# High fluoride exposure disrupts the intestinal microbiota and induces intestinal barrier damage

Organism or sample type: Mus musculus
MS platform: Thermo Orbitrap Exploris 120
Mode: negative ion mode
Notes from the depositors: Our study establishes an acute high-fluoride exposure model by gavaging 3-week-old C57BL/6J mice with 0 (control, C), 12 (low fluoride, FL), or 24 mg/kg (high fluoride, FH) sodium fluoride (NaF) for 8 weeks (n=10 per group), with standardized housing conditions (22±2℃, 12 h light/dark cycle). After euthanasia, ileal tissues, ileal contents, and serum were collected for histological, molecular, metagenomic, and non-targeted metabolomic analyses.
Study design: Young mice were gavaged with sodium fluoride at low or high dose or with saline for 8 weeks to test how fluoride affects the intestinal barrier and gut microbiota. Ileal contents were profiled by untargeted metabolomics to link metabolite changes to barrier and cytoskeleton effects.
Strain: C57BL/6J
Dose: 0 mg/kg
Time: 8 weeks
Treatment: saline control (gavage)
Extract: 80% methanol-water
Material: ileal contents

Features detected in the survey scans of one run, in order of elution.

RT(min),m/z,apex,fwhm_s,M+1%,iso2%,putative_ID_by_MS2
0.59,173.104,8.3e6,4,7,-,C6H14N4O2 [M-H]-
0.59,128.959,5.0e6,2,-,-,
0.59,307.997,6.6e6,1,-,-,
0.59,375.984,5.1e6,1,-,-,
0.60,172.022,1.7e7,1,4,-,
0.60,199.033,1.4e7,1,5,-,
0.60,240.010,5.1e6,1,-,-,
0.60,281.036,5.1e6,1,-,-,
0.60,349.023,4.1e6,1,-,-,
0.60,213.049,1.3e7,1,-,-,
0.60,231.059,1.2e7,1,-,-,
0.60,272.086,1.1e7,1,9,-,
0.60,258.070,9.1e6,1,-,-,
0.60,186.038,7.8e6,1,-,-,
0.60,191.994,5.7e6,1,-,-,
0.60,225.061,5.4e6,2,7,-,
0.60,221.999,4.8e6,1,-,-,
0.60,200.017,3.9e6,1,-,-,
0.60,299.097,3.9e6,1,-,-,
0.60,104.035,3.6e7,1,3,-,C3H7NO3 [M-H]-
0.60,145.062,2.9e7,2,6,-,
0.60,131.046,2.5e7,2,4,-,
0.60,154.062,1.8e7,4,6,-,
0.60,245.075,1.1e7,1,-,-,
0.60,300.081,7.3e6,1,8,-,
0.60,251.031,5.6e6,1,-,-,
0.60,259.091,5.4e6,1,-,-,
0.60,273.070,5.4e6,1,-,-,
0.60,292.058,5.2e6,1,-,-,
0.60,278.042,5.1e6,1,-,-,
0.60,259.054,4.7e6,1,-,-,
0.60,286.065,4.1e6,1,-,-,
0.60,265.047,4.1e6,1,-,-,
0.60,284.098,3.9e6,1,-,-,
0.61,132.030,1.2e8,1,4,1,C4H6NO4-
0.61,124.007,6.7e7,1,-,-,
0.61,118.051,5.3e7,1,3,-,C4H9NO3 [M-H]-
0.61,287.049,6.3e6,1,-,-,
0.61,315.024,3.9e6,2,-,-,
0.61,279.026,1.4e7,2,7,6,
0.61,301.065,1.1e7,2,9,-,C9H14N2NaO8-
0.61,315.080,7.2e6,2,10,-,C10H16N2NaO8-
0.62,146.046,1.3e8,3,5,1,C5H9NO4 [M-H]-
0.62,271.003,2.7e7,2,4,9,
0.62,293.042,1.7e7,2,9,5,
0.62,352.121,4.9e6,2,12,-,
0.62,249.021,2.0e7,2,4,9,C4H13N2O6S2-
0.62,204.004,9.0e6,4,7,31,
0.62,181.966,6.4e6,4,-,-,
0.62,217.048,6.2e6,2,7,31,
0.63,215.032,1.6e7,3,7,37,
0.63,233.077,4.1e6,3,8,-,C8H13N2O6-
0.63,195.051,1.0e8,3,6,1,C6H12O7 [M-H]-
0.63,193.035,1.9e7,3,7,4,C6H9O7-
0.63,245.043,6.6e6,2,7,38,
0.64,274.104,7.8e6,3,11,-,C10H16N3O6-
0.64,165.040,4.5e6,3,-,-,
0.65,199.969,2.7e8,4,3,9,
0.65,160.842,8.8e6,5,3,103,
0.65,346.965,5.9e6,4,9,-,
0.65,124.991,5.4e6,4,-,-,
0.65,135.030,2.5e7,2,5,-,
0.65,256.059,2.0e7,3,8,32,
0.66,185.022,2.0e7,2,7,32,
0.66,157.036,1.3e7,2,5,-,
0.66,201.802,1.0e7,3,-,-,
0.66,269.054,4.9e6,2,10,38,C8H14ClN2O6-
0.67,195.811,8.1e7,3,2,1,
0.67,400.945,5.8e6,3,10,-,
0.67,193.815,4.7e6,3,-,-,
0.67,197.808,1.0e8,3,2,48,
0.67,191.019,4.0e6,4,7,-,
0.68,278.054,1.1e7,1,10,30,
0.68,221.951,6.6e6,8,-,-,
0.68,179.056,5.3e6,2,7,-,
0.68,105.019,5.0e6,2,-,-,C3H5O4-
0.68,329.011,4.8e6,12,-,-,C8H13N2O8S2-
0.68,96.969,3.9e6,5,-,-,
0.68,247.093,7.0e6,2,9,-,
0.68,275.088,1.5e7,2,10,-,C10H15N2O7-
0.69,262.059,1.8e7,1,10,35,
0.69,250.039,1.7e7,1,10,5,C8H12NO6S-
0.69,110.976,1.2e7,8,-,-,
0.69,217.083,6.7e6,2,10,-,Gamma-Glutamylalanine; C8H14N2O5 [M-H]-
0.69,286.015,5.7e6,1,7,37,
0.69,133.014,6.9e7,2,4,1,
0.69,167.021,5.7e7,2,6,1,C5H4N4O3 [M-H]-
0.69,335.049,1.8e7,1,10,-,
0.69,203.067,1.5e7,2,8,-,
0.69,367.997,8.6e6,2,-,-,
0.69,243.062,8.0e6,2,13,-,C9H11N2O6-
0.69,301.042,4.7e6,1,-,-,
0.69,279.004,4.2e6,2,-,-,
0.70,279.038,7.5e6,2,11,34,
0.70,302.065,6.7e6,2,11,35,C10H13ClN5O4-
0.70,267.073,3.8e6,2,16,-,
0.72,92.928,4.8e6,6,-,-,
0.77,132.030,7.6e6,2,-,-,C4H6NO4-
0.79,89.024,2.2e7,4,3,1,
0.80,399.045,2.3e7,10,-,-,
0.82,133.014,9.2e6,2,-,-,
0.85,391.995,6.9e6,11,-,-,
0.86,133.014,9.5e6,2,-,-,
0.90,224.023,4.0e6,3,6,5,C6H10NO6S-
0.92,254.981,4.0e7,3,7,4,C6H7O9S-
0.93,203.067,4.2e6,2,8,-,
0.94,241.979,8.8e6,3,5,9,C5H8NO6S2-
0.94,406.011,6.2e6,4,12,8,C10H16NO12S2-
0.95,272.088,4.9e6,2,13,-,
0.95,210.044,4.2e6,2,8,6,C6H12NO5S-
0.95,316.114,4.0e6,2,11,-,
0.95,89.024,1.5e8,2,3,1,C3H5O3-
0.95,167.021,9.1e7,2,6,1,
0.95,335.049,7.1e7,1,10,1,C10H7N8O6-
0.95,243.062,2.3e7,2,9,1,
0.95,264.988,2.2e7,2,5,5,
0.95,128.035,1.9e7,1,8,-,
0.95,191.019,1.4e7,2,6,-,Citric acid; C6H8O7 [M-H]-
0.95,209.012,1.0e7,2,6,5,C6H9O6S-
0.95,289.067,7.1e6,2,11,2,
0.95,111.020,5.7e6,2,4,-,
0.95,148.043,4.9e6,2,-,-,
0.95,411.090,4.7e6,2,16,-,
0.95,174.040,4.7e6,2,8,-,
0.96,279.039,5.1e6,2,7,27,
0.96,333.093,4.7e6,2,13,-,C12H17N2O9-
0.96,128.035,2.6e7,1,6,-,C5H6NO3-
0.97,160.061,6.5e6,2,6,-,
0.98,218.067,4.2e6,3,9,-,C8H12NO6-
0.99,96.960,3.7e7,24,-,-,
0.99,188.056,6.9e6,3,7,-,N-acetyl-dl-glutamic acid; C7H11NO5 [M-H]-
1.00,180.066,7.3e7,2,10,-,
1.00,361.139,1.4e7,2,21,3,C18H21N2O6-
1.00,383.121,7.9e6,3,20,3,C18H20N2NaO6-
1.00,596.133,6.7e6,3,33,10,
1.00,91.004,4.1e6,8,-,-,
1.02,257.077,2.1e7,3,11,2,C10H13N2O6-
1.03,189.040,4.8e6,4,9,-,C7H9O6-
1.03,428.043,5.7e6,5,16,8,C12H18N3O10S2-
1.04,282.084,1.9e7,3,11,1,
1.04,380.050,4.6e6,2,14,4,
1.05,267.073,4.5e7,2,10,1,
1.05,365.040,5.2e6,2,12,4,
1.06,263.043,2.9e7,2,10,32,
1.06,273.072,2.4e7,2,10,2,
1.06,227.067,1.1e7,2,9,2,
1.06,290.062,7.0e6,2,10,6,
1.06,376.135,4.1e6,3,16,3,C14H22N3O9-
1.07,345.093,5.9e6,2,14,3,
1.07,115.003,5.3e6,3,3,8,C4H3O4-
1.07,117.019,7.0e7,2,4,1,C4H5O4-
1.08,266.089,1.1e8,2,11,1,C10H12N5O4-
1.08,533.185,1.9e7,2,23,5,C20H25N10O8-
1.08,199.072,5.6e6,3,9,-,C8H11N2O4-
1.08,384.115,4.0e6,2,15,-,
1.09,364.056,1.0e7,2,11,4,
1.09,302.065,9.0e6,3,10,29,
1.09,397.147,5.3e6,2,17,5,
1.09,130.051,1.4e7,3,6,-,
1.09,103.040,4.7e6,1,-,-,C4H7O3-
1.10,518.174,1.7e7,2,21,4,
1.11,503.163,1.6e7,2,24,5,C20H23N8O8-
1.11,103.040,8.9e6,2,5,-,C4H7O3-
1.12,251.078,2.0e8,3,10,1,
1.12,287.055,1.5e7,3,10,30,
1.12,349.045,4.8e6,3,12,6,
1.13,130.087,6.8e6,3,6,-,C6H12NO2-
1.13,89.024,7.4e6,1,-,-,C3H5O3-
1.14,276.017,8.2e6,6,8,-,
1.16,182.046,6.2e6,3,10,-,
1.16,213.124,6.1e6,5,10,2,C10H17N2O3-
1.17,279.995,5.7e6,5,9,-,C8H10NO6S2-
1.18,285.969,7.8e6,10,7,10,
1.36,89.024,5.4e6,5,-,-,C3H5O3-
1.43,89.024,4.8e6,1,-,-,C3H5O3-
1.45,89.024,4.9e6,3,-,-,C3H5O3-
1.54,245.114,1.7e7,5,11,1,C10H17N2O5-
1.56,89.024,4.9e6,3,-,-,C3H5O3-
1.58,91.004,4.7e6,75,-,-,
1.63,287.088,1.1e8,7,12,2,C11H15N2O7-
1.63,277.059,2.6e7,7,-,-,
1.63,277.086,1.4e7,6,11,5,
1.63,241.082,4.2e7,7,11,1,C10H13N2O5-
1.63,279.056,7.9e6,7,11,2,
1.63,401.924,3.8e6,8,-,-,
1.68,89.024,4.8e6,6,-,-,
1.74,89.024,4.7e6,3,-,-,
1.75,304.078,1.2e7,3,12,2,
1.75,277.059,2.4e7,5,10,31,
1.77,406.161,5.5e6,4,20,-,
1.78,429.074,1.2e7,7,23,7,
1.78,164.071,1.0e7,5,10,-,C9H10NO2-
1.80,419.045,4.2e6,6,22,33,
1.82,310.001,5.8e6,13,-,-,
1.82,89.024,4.8e6,7,-,-,C3H5O3-
1.88,340.114,8.0e6,10,-,-,C14H18N3O7-
1.94,89.024,4.4e6,6,-,-,
1.98,309.108,8.7e6,7,15,-,Glutamyltyrosine; C14H18N2O6 [M-H]-
2.04,89.024,4.3e6,3,-,-,C3H5O3-
2.23,218.103,5.8e6,7,9,1,C9H17NO5 [M-H]-
2.27,89.024,4.0e6,3,-,-,C3H5O3-
2.31,89.024,4.0e6,3,-,-,C3H5O3-
2.38,89.024,4.0e6,2,-,-,C3H5O3-
2.45,91.004,3.9e6,16,-,-,
2.47,89.024,3.9e6,6,-,-,C3H5O3-
2.62,89.024,3.9e6,5,-,-,C3H5O3-
2.74,89.024,3.8e6,4,-,-,C3H5O3-
2.76,89.024,3.8e6,3,-,-,C3H5O3-
2.81,89.024,3.8e6,1,-,-,C3H5O3-
3.08,259.129,5.7e7,2,11,1,C11H19N2O5-
3.08,89.024,3.9e6,9,-,-,C3H5O3-
3.10,203.082,1.1e8,3,12,1,
3.10,407.171,8.4e7,2,25,3,C22H23N4O4-
3.10,227.103,2.4e7,3,11,1,C10H15N2O4-
3.10,665.180,4.0e6,3,40,15,
3.12,230.996,3.6e7,4,8,4,C8H7O6S-
3.13,198.032,1.4e7,2,9,34,C9H9ClNO2-
3.15,291.098,6.1e6,2,15,2,
3.16,89.024,4.1e6,2,-,-,C3H5O3-
3.16,491.133,4.0e6,2,21,-,
3.17,259.129,1.5e8,2,12,1,C11H19N2O5-
3.17,519.266,2.5e7,2,26,5,C22H39N4O10-
3.19,286.002,9.0e6,4,11,4,C10H8NO7S-
3.19,89.024,4.0e6,2,-,-,C3H5O3-
3.21,335.134,5.8e6,3,16,2,C14H23O9-
3.22,89.024,4.1e6,5,-,-,C3H5O3-
3.23,190.054,5.9e7,3,7,4,
3.23,381.115,4.2e6,2,17,9,C14H25N2O6S2-
3.27,369.177,4.8e6,2,18,2,C16H25N4O6-
3.28,388.171,4.5e6,2,18,3,C16H26N3O8-
3.29,293.113,6.7e7,2,15,2,
3.29,587.235,6.1e6,1,32,7,C28H35N4O10-
3.29,260.150,5.2e6,2,12,2,C12H22NO5-
3.30,228.087,8.2e6,5,10,1,C10H14NO5-
3.32,89.024,3.8e6,6,-,-,C3H5O3-
3.33,336.072,5.6e6,2,15,3,
3.34,269.066,6.7e6,2,14,2,Phenyl glucuronide; C12H14O7 [M-H]-
3.36,206.045,8.0e6,2,-,-,
3.36,137.024,4.5e6,2,7,-,C7H5O3-
3.36,214.108,6.2e6,3,11,-,C10H16NO4-
3.39,216.124,2.0e7,2,10,1,C10H18NO4-
3.39,230.103,3.9e7,2,11,1,
3.41,89.024,3.8e6,6,-,-,C3H5O3-
3.42,308.077,7.9e6,3,16,2,C14H14NO7-
3.42,273.007,6.1e6,3,11,5,C10H9O7S-
3.43,332.124,1.2e7,2,16,-,
3.43,308.098,8.0e6,2,15,2,
3.44,245.012,1.3e7,3,10,4,C9H9O6S-
3.46,274.129,4.0e6,2,12,2,C12H20NO6-
3.47,404.192,1.7e7,2,19,3,C18H30NO9-
3.47,197.808,4.0e6,4,3,47,
3.49,319.139,2.4e7,2,15,2,C14H23O8-
3.49,212.002,3.3e7,5,9,4,
3.52,495.118,1.1e8,2,24,4,
3.52,348.086,1.4e7,2,13,5,
3.52,708.127,7.1e6,2,32,13,
3.52,991.244,3.9e6,2,52,22,
3.53,91.004,5.5e6,67,-,-,
3.54,241.119,4.1e6,2,12,-,C11H17N2O4-
3.59,438.097,5.4e6,3,20,4,
3.61,381.075,4.2e6,3,16,3,C16H17N2O7S-
3.61,217.108,7.0e6,2,11,-,C10H17O5-
3.64,89.024,3.9e6,4,-,-,C3H5O3-
3.65,463.087,5.3e6,2,21,4,
3.65,514.283,1.4e7,3,29,5,
3.66,317.123,6.7e6,3,15,-,C14H21O8-
3.67,283.082,2.0e8,2,14,2,
3.67,528.262,1.2e8,3,30,-,
3.67,567.171,2.6e7,2,31,7,C26H31O14-
3.67,364.179,7.9e6,2,20,4,
3.67,812.351,4.5e6,2,41,21,
3.67,346.077,4.4e6,3,16,-,C13H16NO10-
3.71,477.103,7.9e6,2,24,5,C22H21O12-
3.71,242.139,6.4e6,4,13,-,C12H20NO4-
3.72,197.807,4.3e6,6,-,-,
3.73,202.108,5.7e6,2,11,-,
3.73,187.007,3.9e7,4,7,5,C7H7O4S-
3.73,512.268,2.9e7,3,29,-,
3.74,379.211,4.9e6,2,21,-,
3.75,231.077,4.2e6,2,14,-,
3.75,530.277,4.0e8,4,30,6,
3.76,89.024,4.0e6,11,-,-,C3H5O3-
3.77,217.108,1.3e7,2,10,-,C10H17O5-
3.78,676.336,5.9e6,3,36,10,
3.79,447.092,2.4e7,2,22,5,
3.80,500.267,5.5e8,3,29,4,
3.80,948.367,8.0e6,2,58,20,
3.80,503.266,6.9e6,3,16,-,
3.80,383.127,6.4e6,4,23,4,
3.81,514.283,2.7e8,3,30,5,
3.82,91.003,5.5e6,5,-,-,
3.83,526.247,4.8e6,8,33,-,
3.83,334.132,4.0e6,3,18,-,
3.84,385.143,5.3e6,3,21,-,C19H27Cl2N2O2-
3.84,512.267,3.1e8,3,30,-,
3.86,530.277,1.1e9,4,30,6,
3.86,533.278,1.6e7,4,18,3,
3.88,343.139,7.9e6,2,15,-,C16H23O8-
3.88,528.262,5.0e7,8,-,-,
3.88,473.257,1.2e7,3,30,-,
3.89,294.601,1.4e7,4,29,-,
3.89,296.616,9.0e6,5,40,-,
3.90,660.341,8.6e6,3,41,11,
3.90,498.252,3.2e7,2,27,-,
3.90,295.608,9.1e6,3,29,-,
3.90,91.003,4.9e6,4,-,-,
3.91,529.266,1.4e7,8,-,-,
3.92,510.252,9.1e7,4,33,-,
3.93,844.393,6.5e6,2,55,-,
3.96,514.583,9.2e6,3,-,-,
3.96,518.283,2.2e7,7,-,-,
3.97,514.282,8.1e9,7,30,-,
3.97,128.572,1.7e7,7,-,-,
3.97,513.978,1.1e7,2,38,-,
3.97,514.572,4.7e6,2,-,-,
3.98,517.282,1.1e8,7,-,-,
3.98,514.601,6.9e6,2,-,-,
3.98,128.823,4.5e6,6,-,-,
3.98,516.286,4.8e8,7,-,-,
3.98,128.569,5.5e6,7,-,-,
3.99,484.273,6.0e6,5,-,-,
3.99,519.287,4.1e6,7,-,-,
3.99,514.332,6.0e7,7,24,3,
4.00,515.245,1.5e7,6,-,-,
4.01,547.294,4.3e6,5,-,-,
4.06,321.043,7.0e6,6,-,-,C15H13O6S-
4.06,513.206,4.4e6,5,-,-,
4.07,512.267,5.4e9,5,29,-,
4.07,128.068,1.0e7,5,-,-,
4.07,128.065,4.0e6,5,-,-,
4.13,377.069,3.8e6,5,-,-,C18H17O7S-
4.13,295.608,1.5e7,7,37,-,
4.13,612.193,7.2e6,6,40,-,
4.13,501.287,4.2e6,4,-,-,
4.15,469.280,1.7e7,3,-,-,
4.15,423.274,9.4e6,3,27,-,C24H39O6-
4.15,936.548,9.1e6,3,54,-,
4.15,494.312,4.0e6,2,47,-,
4.16,556.294,5.0e6,4,30,-,
4.16,470.283,5.4e6,3,17,-,
4.16,500.266,4.1e6,2,26,-,
4.17,508.757,7.1e6,3,43,-,
4.17,296.616,2.6e8,4,29,-,
4.17,297.615,1.9e7,3,33,-,
4.18,583.312,1.3e7,2,31,-,C30H47O11-
4.18,473.257,2.7e7,3,33,-,
4.18,594.240,2.6e7,4,31,11,
4.18,464.301,8.1e6,1,33,-,
4.19,496.273,1.2e8,8,-,-,
4.19,494.257,3.1e7,3,28,-,
4.19,570.309,1.5e7,3,35,-,
4.19,528.263,9.5e6,3,34,-,
4.19,547.294,8.6e6,2,27,-,
4.19,588.229,4.8e6,1,-,-,
4.19,979.592,4.1e6,2,-,-,
4.19,492.241,3.9e6,4,33,-,
4.19,545.278,4.1e6,4,-,-,
4.20,498.288,7.0e8,5,29,4,
4.22,515.351,4.2e6,3,-,-,
4.22,128.569,3.9e6,7,-,-,
4.22,515.221,6.8e6,7,-,-,
4.23,517.282,8.3e7,7,-,-,
4.23,515.235,1.7e7,8,-,-,
4.23,513.977,1.0e7,2,32,-,
4.23,128.823,4.0e6,1,-,-,
4.23,514.282,6.3e9,8,30,6,
4.24,128.572,1.4e7,8,-,-,
4.24,938.567,1.1e7,2,54,-,
4.25,518.284,1.6e7,7,-,-,
4.25,514.595,7.1e6,3,-,-,
4.26,484.274,5.4e6,8,-,-,
4.26,514.203,1.3e7,6,29,-,
4.27,514.175,5.0e6,3,-,-,
4.29,980.593,5.9e6,4,25,-,
4.30,513.251,9.1e6,4,-,-,
4.30,464.300,7.2e6,3,-,-,
4.30,295.608,7.9e6,16,-,-,
4.32,298.115,5.4e6,11,-,-,
4.32,462.285,4.2e7,3,29,5,C26H40NO6-
4.32,977.575,3.0e7,3,70,30,
4.32,614.208,2.4e7,4,40,-,
4.33,528.263,7.5e6,3,49,-,
4.33,598.213,4.3e6,2,48,-,
4.34,996.497,1.2e7,2,64,25,
4.34,481.207,5.8e7,3,24,5,C24H33O10-
4.34,473.257,1.1e7,4,24,-,
4.34,415.196,9.5e6,3,21,-,C20H31O9-
4.35,537.723,9.1e6,3,59,-,
4.36,100.933,4.6e6,4,-,-,
4.37,497.276,3.5e7,15,-,-,
4.37,429.212,9.9e6,3,25,-,C21H33O9-
4.37,361.201,5.3e6,2,31,-,
4.37,510.252,3.0e7,4,29,-,
4.37,485.221,1.2e7,5,27,-,
4.37,288.619,6.1e6,14,-,-,
4.38,478.317,6.8e6,3,28,8,
4.38,365.232,5.9e6,2,21,-,
4.39,554.315,1.6e7,8,36,-,
4.39,553.337,6.2e6,2,35,-,C30H49O9-
4.39,542.315,1.5e7,2,31,8,
